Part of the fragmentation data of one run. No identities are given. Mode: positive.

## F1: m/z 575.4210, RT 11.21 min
455.3265 : 1.00
456.3168 : 0.23
471.2444 : 0.04
495.2464 : 0.32
496.2563 : 0.09
557.1744 : 0.05

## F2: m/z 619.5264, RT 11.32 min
499.3460 : 1.00
500.3358 : 0.28
539.3055 : 0.12

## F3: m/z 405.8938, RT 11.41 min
177.1658 : 0.06
189.1667 : 0.07
199.0061 : 0.24
293.0533 : 0.06
321.0864 : 0.13
387.1547 : 0.08
389.1250 : 1.00

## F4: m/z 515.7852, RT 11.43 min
306.0032 : 0.13
307.9804 : 0.06
413.0694 : 0.05
415.1479 : 0.04
427.1253 : 1.00
428.1530 : 0.25
429.1098 : 0.38
496.1395 : 0.06
497.2321 : 0.09
498.1957 : 0.05
499.2922 : 0.07

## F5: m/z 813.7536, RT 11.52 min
293.0061 : 0.08
321.0616 : 0.05
389.1118 : 1.00
390.1251 : 0.19
407.1317 : 0.96
408.1070 : 0.20
417.1547 : 0.11
435.0605 : 0.07
767.3510 : 0.07
795.2585 : 0.05

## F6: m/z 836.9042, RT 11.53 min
427.1995 : 0.04
429.1442 : 1.00
430.1248 : 0.32
431.1484 : 0.36
432.2086 : 0.04
447.0927 : 0.04
474.6552 : 0.05
494.8037 : 0.12
495.3358 : 0.24
495.7764 : 0.14
496.5956 : 0.12
497.5445 : 0.06
497.7867 : 0.07
627.0729 : 0.59
628.1013 : 0.21
629.0491 : 0.24

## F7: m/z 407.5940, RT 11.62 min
177.2071 : 0.07
189.1832 : 0.06
199.0173 : 0.14
201.0551 : 0.06
321.1033 : 0.19
389.1489 : 1.00
390.1325 : 0.24
391.1489 : 0.12

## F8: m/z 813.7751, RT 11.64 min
367.3100 : 0.06
389.1287 : 0.05
405.1094 : 0.06
406.1637 : 0.04
407.1516 : 0.05
437.2817 : 0.06
465.3388 : 1.00
547.5009 : 0.04
629.3944 : 0.04
717.3287 : 0.14
767.2874 : 0.11
787.4428 : 0.06
793.2946 : 0.13
794.2778 : 0.12
795.2783 : 0.14
796.3013 : 0.06
797.3488 : 0.04
811.3407 : 0.07

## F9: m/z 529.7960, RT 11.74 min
427.1396 : 1.00
428.1197 : 0.27
429.1379 : 0.33

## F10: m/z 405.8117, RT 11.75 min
139.1422 : 0.05
171.0368 : 0.05
198.9900 : 0.25
200.9953 : 0.11
213.0100 : 0.05
219.2047 : 0.06
227.0204 : 0.10
267.0150 : 0.13
293.0708 : 0.06
359.1466 : 0.06
363.1223 : 0.07
377.1289 : 0.06
387.1312 : 1.00
388.1042 : 0.20
389.1154 : 0.30

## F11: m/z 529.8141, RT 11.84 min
427.1534 : 1.00
428.1531 : 0.27
429.1248 : 0.33

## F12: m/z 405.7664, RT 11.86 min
139.1789 : 0.07
189.1414 : 0.05
199.0220 : 0.40
201.0028 : 0.18
211.0309 : 0.05
227.0441 : 0.10
237.0468 : 0.04
238.9918 : 0.04
267.0232 : 0.10
293.0428 : 0.04
321.0661 : 0.07
359.1984 : 0.04
361.1348 : 0.05
363.0965 : 0.04
377.1357 : 0.06
387.1260 : 1.00
388.1218 : 0.21
389.1024 : 0.68

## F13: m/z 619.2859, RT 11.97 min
237.1046 : 0.04
321.9480 : 0.06
323.0813 : 0.08
393.0677 : 0.06
403.1822 : 0.08
409.9716 : 0.09
412.0882 : 0.05
417.2731 : 0.13
418.2928 : 0.08
421.2282 : 0.07
429.0872 : 0.05
431.1483 : 0.05
455.3082 : 0.05
465.3655 : 0.04
499.3232 : 1.00
500.3574 : 0.24
501.4116 : 0.06
515.2217 : 0.05
539.2903 : 0.17
560.2463 : 0.05
582.9636 : 0.13
586.9493 : 0.04
599.8240 : 0.05
600.2148 : 0.11
601.0109 : 0.07
601.4003 : 0.05
601.8924 : 0.05
603.1445 : 0.06

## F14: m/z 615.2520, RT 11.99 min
209.1419 : 0.05
220.9606 : 0.05
225.1448 : 0.06
370.2554 : 0.05
407.9930 : 0.07
415.2734 : 1.00
416.2419 : 0.37
417.2571 : 0.30
418.2988 : 0.06
427.1325 : 0.06
429.1626 : 0.19
431.1558 : 0.06
447.1035 : 0.07
534.2264 : 0.04
553.1630 : 0.05
569.2853 : 0.04
579.0807 : 0.08
584.9817 : 0.07
587.1794 : 0.06
592.3565 : 0.04
595.1960 : 0.18
596.2051 : 0.13
596.4280 : 0.08
597.1561 : 0.21
597.3394 : 0.10
597.9788 : 0.05
598.3762 : 0.07
613.2576 : 0.07

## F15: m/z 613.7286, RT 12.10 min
220.9482 : 0.08
222.9504 : 0.05
415.2528 : 1.00
416.2389 : 0.14
417.2226 : 0.05
429.1423 : 0.16
431.1403 : 0.07
447.1808 : 0.73
448.1427 : 0.23
449.1056 : 0.34
585.2375 : 0.09

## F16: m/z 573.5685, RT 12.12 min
177.0741 : 0.15
189.0708 : 0.11
198.9799 : 0.63
200.0045 : 0.13
200.9963 : 0.21
213.0153 : 0.12
227.0358 : 0.18
283.1492 : 0.14
293.0338 : 0.13
333.0960 : 0.18
387.0827 : 0.13
389.1467 : 1.00
390.0916 : 0.20
391.1719 : 0.19
407.1054 : 0.15
411.3340 : 0.13
413.4555 : 0.25
425.1662 : 0.22
443.0570 : 0.15
455.3559 : 0.17
461.1081 : 0.19
462.1150 : 0.13
463.0553 : 0.11
487.2131 : 0.12
543.1418 : 0.44
555.1653 : 0.82
556.2355 : 0.13
557.1826 : 0.18

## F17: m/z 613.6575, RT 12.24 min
198.9280 : 0.06
220.9813 : 0.17
249.1235 : 0.11
321.1176 : 0.04
389.0868 : 0.16
407.2029 : 0.10
415.2820 : 1.00
416.2798 : 0.22
417.2896 : 0.11
427.2768 : 0.12
428.1542 : 0.08
429.1445 : 0.17
447.1408 : 0.67
448.1909 : 0.15
449.1580 : 0.13
578.4778 : 0.04
585.2093 : 0.13
586.1754 : 0.04
595.1391 : 0.08
596.4414 : 0.11
597.2306 : 0.07

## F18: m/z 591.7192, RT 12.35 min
185.1104 : 0.05
199.1726 : 0.10
305.0164 : 0.05
310.0764 : 0.06
347.1468 : 0.06
366.9948 : 0.06
368.1480 : 0.07
389.1535 : 0.07
393.2641 : 1.00
394.2263 : 0.25
395.0790 : 0.09
405.1164 : 0.07
406.9605 : 0.06
408.1726 : 0.14
409.1072 : 0.06
462.9586 : 0.07
511.2682 : 0.05
530.1891 : 0.09
531.1028 : 0.06
545.2379 : 0.08
555.2679 : 0.21
556.1990 : 0.08
556.8125 : 0.05
572.2515 : 0.12
573.1855 : 0.90
574.0483 : 0.25
574.9777 : 0.10
575.1498 : 0.07

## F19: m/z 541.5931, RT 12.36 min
313.2009 : 0.06
411.1654 : 0.04
429.1538 : 0.44
430.1143 : 0.12
431.1443 : 0.12
511.1586 : 1.00
512.1617 : 0.21
513.1501 : 0.30

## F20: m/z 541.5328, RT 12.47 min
429.1619 : 1.00
430.1574 : 0.26
431.1291 : 0.34
511.1397 : 0.23
512.1504 : 0.09
513.1409 : 0.08
523.3390 : 0.12
524.2994 : 0.05

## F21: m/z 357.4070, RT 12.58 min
154.0742 : 0.04
163.0285 : 0.10
165.0280 : 1.00
166.0277 : 0.09
177.1839 : 0.06
179.0277 : 0.18
203.1380 : 0.05
205.1492 : 0.09
207.1170 : 0.06
275.0924 : 0.05
301.1489 : 0.05
330.1949 : 0.23
339.1806 : 0.08
340.1831 : 0.35

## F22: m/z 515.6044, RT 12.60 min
172.0450 : 0.07
404.1274 : 0.49
404.9984 : 0.09
406.1682 : 0.29
415.1815 : 0.68
416.1714 : 0.18
418.1720 : 0.07
427.2524 : 0.12
438.4879 : 0.23
439.1739 : 0.08
439.3922 : 0.08
451.0735 : 0.10
455.1255 : 0.09
457.2864 : 0.53
458.1942 : 0.16
458.3650 : 0.10
468.1096 : 0.11
469.2554 : 0.12
475.1930 : 0.08
476.4282 : 0.11
479.1129 : 0.14
480.4809 : 0.24
481.2495 : 0.10
492.1602 : 0.08
496.4175 : 0.15
497.2745 : 0.16
498.4226 : 1.00
499.3353 : 0.11

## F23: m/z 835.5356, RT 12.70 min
383.1623 : 0.05
409.1301 : 0.05
411.2643 : 0.06
413.1867 : 0.08
427.1562 : 0.33
428.1804 : 0.08
429.1983 : 0.07
445.1480 : 1.00
446.1347 : 0.21
463.1244 : 0.28
464.1224 : 0.08
791.3113 : 0.22
792.3179 : 0.06

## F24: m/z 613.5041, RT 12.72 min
209.1341 : 0.06
221.0181 : 0.05
345.0866 : 0.24
413.1374 : 0.19
414.1274 : 0.06
415.2580 : 0.16
427.1541 : 0.48
428.1257 : 0.19
429.1137 : 0.13
445.1240 : 1.00
446.1493 : 0.24
447.1428 : 0.24
475.1584 : 0.05
543.1642 : 0.05
553.1855 : 0.32
554.1504 : 0.07
597.2367 : 0.05

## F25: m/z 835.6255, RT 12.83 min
393.1816 : 0.13
395.1933 : 0.18
409.2111 : 0.19
411.2075 : 0.38
413.2141 : 0.18
427.2004 : 0.78
428.1412 : 0.17
429.1960 : 0.47
430.1971 : 0.10
443.1353 : 0.58
444.1414 : 0.17
445.1392 : 1.00
446.1946 : 0.20
447.1474 : 0.16
461.1483 : 0.21
463.1379 : 0.62
553.1108 : 0.23
635.2736 : 0.15
636.2392 : 0.11
637.3286 : 0.13
789.3496 : 0.14
791.2756 : 0.28
792.3972 : 0.13
805.3479 : 0.20
815.3438 : 0.66
816.3197 : 0.26
817.3151 : 0.53
818.3115 : 0.14

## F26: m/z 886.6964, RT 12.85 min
427.1892 : 0.25
428.2108 : 0.07
429.2163 : 0.10
443.1495 : 0.70
444.1392 : 0.13
445.1657 : 0.46
447.1367 : 0.13
459.1390 : 0.23
460.1474 : 0.07
461.1355 : 1.00
462.1070 : 0.23
463.1195 : 0.47
464.0958 : 0.13
465.0999 : 0.14
477.1573 : 0.08
479.1358 : 0.66
480.0752 : 0.19
481.1143 : 0.17
671.2811 : 0.07
687.3240 : 0.13
839.2751 : 0.06
841.2304 : 0.12
851.2780 : 0.07
865.2639 : 0.32
866.3510 : 0.17
867.2993 : 0.43
868.3073 : 0.21
869.2262 : 0.17

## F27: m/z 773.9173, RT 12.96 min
230.0791 : 0.05
323.1016 : 0.04
367.1366 : 1.00
368.1211 : 0.18
369.1012 : 0.04
429.1283 : 0.12

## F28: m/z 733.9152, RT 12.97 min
207.0390 : 0.16
209.0536 : 0.04
256.9377 : 0.05
299.0382 : 0.07
301.1138 : 0.05
306.0338 : 0.04
309.0761 : 0.05
310.1736 : 0.04
327.0945 : 1.00
327.9448 : 0.10
328.1118 : 0.07
331.0758 : 0.04
345.1435 : 0.10
415.1274 : 0.07
416.3549 : 0.04
417.0233 : 0.11
417.4351 : 0.05
437.8028 : 0.05
526.1959 : 0.31
527.1451 : 0.11
528.0728 : 0.16
647.8038 : 0.05
732.4070 : 0.06

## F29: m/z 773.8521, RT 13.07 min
230.0851 : 0.04
323.1387 : 0.05
367.1389 : 1.00
368.1677 : 0.12
429.1979 : 0.07
573.3604 : 0.08
655.3777 : 0.08
729.2641 : 0.05
753.2714 : 0.05
754.4954 : 0.25
755.2889 : 0.13
756.4171 : 0.04
757.2870 : 0.04

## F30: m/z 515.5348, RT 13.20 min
142.9304 : 0.06
187.0531 : 0.06
251.0974 : 0.06
275.1782 : 0.04
276.2717 : 0.06
284.2499 : 0.06
285.1371 : 0.07
373.1157 : 0.06
395.2799 : 1.00
396.3540 : 0.22
413.2471 : 0.04
415.1731 : 0.38
416.2227 : 0.11
417.0329 : 0.05
435.3415 : 0.46
436.3105 : 0.07
439.1468 : 0.05
445.1529 : 0.15
469.1362 : 0.10
477.3679 : 0.04
480.4901 : 0.05
496.1859 : 0.08
497.0221 : 0.04
497.2985 : 0.05
498.3358 : 0.06

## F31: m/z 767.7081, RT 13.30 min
343.2014 : 0.15
361.2716 : 0.12
395.2080 : 0.65
396.2187 : 0.14
429.1654 : 0.12
445.1489 : 0.12
447.2060 : 0.11
453.3508 : 0.11
459.1309 : 0.06
461.1359 : 0.08
487.1785 : 0.13
489.1990 : 0.07
531.1895 : 0.08
551.3320 : 0.20
557.1409 : 0.06
569.3575 : 0.51
570.3751 : 0.22
571.4220 : 0.10
721.2612 : 0.06
731.3062 : 0.06
739.4245 : 0.08
740.3278 : 0.07
747.3397 : 0.25
748.3373 : 0.17
749.3666 : 1.00
750.3468 : 0.40
751.3677 : 0.27
765.5196 : 0.16

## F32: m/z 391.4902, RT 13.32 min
177.1936 : 0.04
189.0636 : 0.05
191.1128 : 0.10
196.9747 : 0.05
198.9841 : 1.00
199.9358 : 0.09
200.9916 : 0.18
213.0668 : 0.11
227.0060 : 0.09
241.0192 : 0.11
255.0047 : 0.12
267.0332 : 0.09
281.1053 : 0.11
295.0671 : 0.07
309.0767 : 0.05
321.0842 : 0.04
335.0997 : 0.06
373.1844 : 0.21

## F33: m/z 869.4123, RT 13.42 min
409.1583 : 0.05
425.0705 : 0.05
427.1278 : 0.74
428.1628 : 0.18
429.1450 : 0.17
430.1414 : 0.06
443.1539 : 0.48
444.1555 : 0.12
445.1241 : 1.00
446.1542 : 0.17
447.1760 : 0.18
448.2266 : 0.09
461.1869 : 0.17
462.1095 : 0.04
463.1140 : 0.64
464.1884 : 0.10
465.1031 : 0.09
669.3133 : 0.24
670.3083 : 0.05
671.2603 : 0.08
823.3794 : 0.06
825.2651 : 0.19
826.3207 : 0.08
841.2982 : 0.04
849.2837 : 0.46
850.2607 : 0.25
851.2625 : 0.50
852.2952 : 0.15

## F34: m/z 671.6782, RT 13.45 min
207.0988 : 0.12
249.1634 : 0.27
266.0861 : 0.13
267.1330 : 0.62
345.0739 : 0.09
389.1612 : 0.08
427.1164 : 0.27
428.1820 : 0.10
429.1372 : 0.12
443.1562 : 0.21
444.1663 : 0.14
445.1194 : 1.00
446.0661 : 0.23
447.1272 : 0.21
461.1748 : 0.14
463.0941 : 0.15
471.3006 : 0.09
473.2993 : 0.34
474.2122 : 0.09
601.2133 : 0.31
602.2012 : 0.09
609.0525 : 0.09
611.0831 : 0.09
612.3173 : 0.08
613.2004 : 0.17
651.2936 : 0.08
653.2418 : 0.21
655.2456 : 0.19

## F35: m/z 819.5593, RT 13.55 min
395.2074 : 0.15
396.2050 : 0.05
413.2139 : 0.30
414.2128 : 0.06
427.1625 : 0.64
428.1633 : 0.15
429.1441 : 0.27
430.1362 : 0.05
447.1463 : 0.24
448.1344 : 0.04
449.1618 : 0.05
457.3237 : 0.12
619.3800 : 0.05
621.3533 : 1.00
622.3436 : 0.24
623.3600 : 0.05
633.3799 : 0.09
655.2988 : 0.28
656.3181 : 0.13
657.3146 : 0.07
791.3293 : 0.46
792.3807 : 0.17
793.2872 : 0.12

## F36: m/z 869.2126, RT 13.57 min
427.1545 : 1.00
428.1550 : 0.26
429.1409 : 0.16
430.1641 : 0.05
443.1781 : 0.26
444.1629 : 0.07
445.1452 : 0.96
446.1485 : 0.14
447.1621 : 0.16
461.1190 : 0.10
463.1652 : 0.16
464.0760 : 0.04
653.3088 : 0.04
669.3055 : 0.06
671.2626 : 0.12
821.2670 : 0.04
823.2797 : 0.09
825.3289 : 0.06
849.3050 : 0.17
850.2914 : 0.10
851.3225 : 0.34
852.2774 : 0.12

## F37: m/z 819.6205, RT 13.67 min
383.1265 : 0.11
395.2027 : 0.29
411.2217 : 0.50
412.2394 : 0.12
413.2405 : 0.53
414.1947 : 0.13
427.1476 : 1.00
428.1644 : 0.20
429.1196 : 0.55
445.1355 : 0.23
447.1587 : 0.41
449.1367 : 0.13
619.2839 : 0.29
620.2761 : 0.15
621.3389 : 0.83
622.3594 : 0.23
653.2885 : 0.16
655.2717 : 0.33
656.3904 : 0.15
773.3724 : 0.15
789.2782 : 0.18
791.3462 : 0.36
792.3616 : 0.22
793.3857 : 0.12
799.3281 : 0.30
800.2670 : 0.33
801.3416 : 0.28
802.2695 : 0.11

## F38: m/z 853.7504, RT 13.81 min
383.1767 : 0.11
409.1305 : 0.05
427.1676 : 1.00
428.1868 : 0.19
429.1688 : 0.56
430.1473 : 0.12
431.1292 : 0.06
443.1807 : 0.09
444.2057 : 0.05
445.1543 : 0.52
446.1223 : 0.10
447.1649 : 0.97
448.1548 : 0.24
449.1493 : 0.24
653.2847 : 0.22
654.2323 : 0.10
655.3055 : 0.10
807.2562 : 0.25
808.2675 : 0.13
809.2276 : 0.15
810.3159 : 0.08
823.2642 : 0.04
833.3149 : 0.10
835.2307 : 0.08

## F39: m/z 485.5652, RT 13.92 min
197.1782 : 0.18
200.0217 : 0.15
204.9993 : 0.38
245.0703 : 0.26
255.2354 : 0.25
256.1752 : 0.22
281.0857 : 0.15
292.1999 : 0.14
295.2509 : 0.24
305.1222 : 0.14
311.2158 : 0.19
314.1468 : 0.17
315.0806 : 0.15
331.1155 : 0.15
341.1255 : 0.13
343.1567 : 0.21
355.2255 : 0.30
355.8070 : 0.19
359.0804 : 0.25
387.0842 : 0.15
410.1178 : 0.19
427.1470 : 0.18
439.2448 : 0.41
440.2697 : 0.22
445.2200 : 1.00
466.3169 : 0.19
468.0530 : 0.16
469.2126 : 0.16

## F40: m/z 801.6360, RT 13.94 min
367.2113 : 0.08
393.1637 : 0.06
395.1812 : 1.00
396.1824 : 0.22
427.1104 : 0.06
429.1207 : 0.53
430.1786 : 0.09
431.1617 : 0.14
603.3198 : 0.09
604.3185 : 0.05
677.4021 : 0.10
784.4167 : 0.04

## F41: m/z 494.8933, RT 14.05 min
242.2504 : 0.09
268.2780 : 0.04
270.2789 : 1.00
271.2602 : 0.23
298.2766 : 0.11

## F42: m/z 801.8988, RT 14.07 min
367.1953 : 0.06
395.1649 : 0.88
396.1732 : 0.15
429.1460 : 1.00
430.1312 : 0.16
431.1407 : 0.13

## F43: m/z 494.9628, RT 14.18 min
229.1470 : 0.09
255.1924 : 0.40
268.2254 : 0.10
270.2704 : 1.00
271.1191 : 0.07
272.3242 : 0.07
283.1613 : 0.21
284.2185 : 0.12
327.1613 : 0.08
329.0172 : 0.07
356.1779 : 0.07
365.1923 : 0.08
381.2874 : 0.13
389.9920 : 0.13
403.9279 : 0.08
406.4906 : 0.07
434.2407 : 0.08
437.1943 : 0.18
440.1093 : 0.08
448.1664 : 0.07
451.3885 : 0.07
461.2984 : 0.14
465.2925 : 0.17
474.5202 : 0.08
476.3148 : 0.08
477.3830 : 0.07
478.2841 : 0.21
487.1781 : 0.08

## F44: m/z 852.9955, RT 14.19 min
427.1473 : 1.00
428.1068 : 0.26
429.1055 : 0.31
430.0694 : 0.05
445.1301 : 0.05
447.1617 : 0.17
655.3067 : 0.20
656.2989 : 0.06
825.3321 : 0.06
833.2249 : 0.05

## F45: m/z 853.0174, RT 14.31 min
427.1208 : 1.00
428.0595 : 0.19
429.1306 : 0.56
430.1298 : 0.23
431.0652 : 0.10
445.1338 : 0.62
446.1587 : 0.09
447.1487 : 0.42
448.1314 : 0.09
449.1088 : 0.08
457.3117 : 0.12
463.2023 : 0.09
466.9774 : 0.05
653.3071 : 0.26
654.2603 : 0.16
655.2797 : 0.65
656.2486 : 0.16
665.2024 : 0.05
667.3390 : 0.08
685.2453 : 0.05
814.0248 : 0.05
823.2434 : 0.10
825.2455 : 0.16
832.2770 : 0.05
833.2424 : 0.23
834.2585 : 0.09
835.2326 : 0.19
836.1744 : 0.10

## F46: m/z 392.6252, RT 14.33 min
148.9960 : 1.00
149.9906 : 0.07
167.0237 : 0.31
171.2000 : 0.06
177.2092 : 0.16
179.1659 : 0.08
191.1120 : 0.06
195.0530 : 0.07
198.9645 : 0.07
201.0139 : 0.16
227.0230 : 0.08
245.3049 : 0.05
260.0739 : 0.10
260.8015 : 0.07
265.1750 : 0.12
267.0966 : 0.09
268.1517 : 0.10
279.0417 : 0.38
281.1097 : 0.05
307.1664 : 0.06
309.2047 : 0.10
310.1432 : 0.05
353.1470 : 0.05
364.0218 : 0.06
373.1737 : 0.32
374.2233 : 0.14
375.1862 : 0.09
375.3954 : 0.06

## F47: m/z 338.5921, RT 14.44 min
137.1696 : 0.09
142.0955 : 0.06
149.0952 : 0.34
151.1487 : 0.08
156.1685 : 0.05
163.1239 : 0.07
170.0655 : 0.06
195.1098 : 0.11
205.2293 : 0.05
217.9904 : 0.04
221.1983 : 0.07
225.1745 : 0.07
226.2189 : 0.08
240.2018 : 0.07
243.7408 : 0.07
254.2138 : 0.12
269.0845 : 0.05
303.2793 : 0.86
304.1924 : 0.10
321.2591 : 1.00
322.3022 : 0.44

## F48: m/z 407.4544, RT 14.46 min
177.1743 : 0.09
189.1406 : 0.05
199.0094 : 0.23
201.0113 : 0.06
321.0540 : 0.49
322.0566 : 0.07
323.0656 : 0.06
388.0891 : 0.09
389.1235 : 1.00
390.1480 : 0.18
391.1423 : 0.09

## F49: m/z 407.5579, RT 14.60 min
177.1389 : 0.07
189.1185 : 0.06
199.0063 : 0.15
200.8885 : 0.08
213.0686 : 0.06
225.0405 : 0.05
293.0729 : 0.06
309.0041 : 0.04
321.0911 : 0.29
322.1772 : 0.05
323.0981 : 0.07
361.1459 : 0.07
362.9935 : 0.07
363.2883 : 0.07
378.2616 : 0.05
379.1668 : 0.05
388.1350 : 0.07
389.1309 : 1.00
390.1207 : 0.11
391.1456 : 0.08

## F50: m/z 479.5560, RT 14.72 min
133.0783 : 0.14
197.0901 : 1.00
229.1469 : 0.16
238.1498 : 0.17
239.1260 : 0.30
239.9910 : 0.22
250.1477 : 0.19
283.0975 : 0.25
298.2094 : 0.21
323.2023 : 0.20
338.1244 : 0.35
365.1468 : 0.22
366.2406 : 0.15
367.2986 : 0.15
373.2410 : 0.27
390.1521 : 0.16
406.9932 : 0.32
407.3420 : 0.16
408.2722 : 0.15
409.2722 : 0.18
419.2629 : 0.30
421.2776 : 0.27
444.5088 : 0.22
456.9906 : 0.20
460.3152 : 0.47
460.8456 : 0.32
462.3226 : 0.98
463.1074 : 0.24

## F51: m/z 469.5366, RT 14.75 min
185.0487 : 0.24
197.1336 : 0.23
199.0334 : 0.19
284.1003 : 0.22
294.1055 : 0.20
300.6734 : 0.23
301.2584 : 0.23
303.0916 : 0.21
337.1449 : 0.31
339.1431 : 0.48
346.1311 : 0.36
347.1848 : 0.20
352.1156 : 0.30
363.2719 : 0.21
365.1620 : 0.31
368.3307 : 0.23
376.2082 : 0.20
392.2024 : 0.26
393.2938 : 0.33
407.0668 : 0.42
409.3654 : 0.23
413.2136 : 0.54
413.8045 : 0.25
420.1781 : 0.20
432.2099 : 0.22
443.3342 : 0.19
451.2731 : 1.00
452.3546 : 0.25

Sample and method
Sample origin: Fungi
MS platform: amaZon X
Preparation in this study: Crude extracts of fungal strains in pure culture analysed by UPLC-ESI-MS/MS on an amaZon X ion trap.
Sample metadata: method: UPLC-ESI-MS/MS, amaZon X; setting: root endosphere isolate; material: crude extract of pure fungal culture
Data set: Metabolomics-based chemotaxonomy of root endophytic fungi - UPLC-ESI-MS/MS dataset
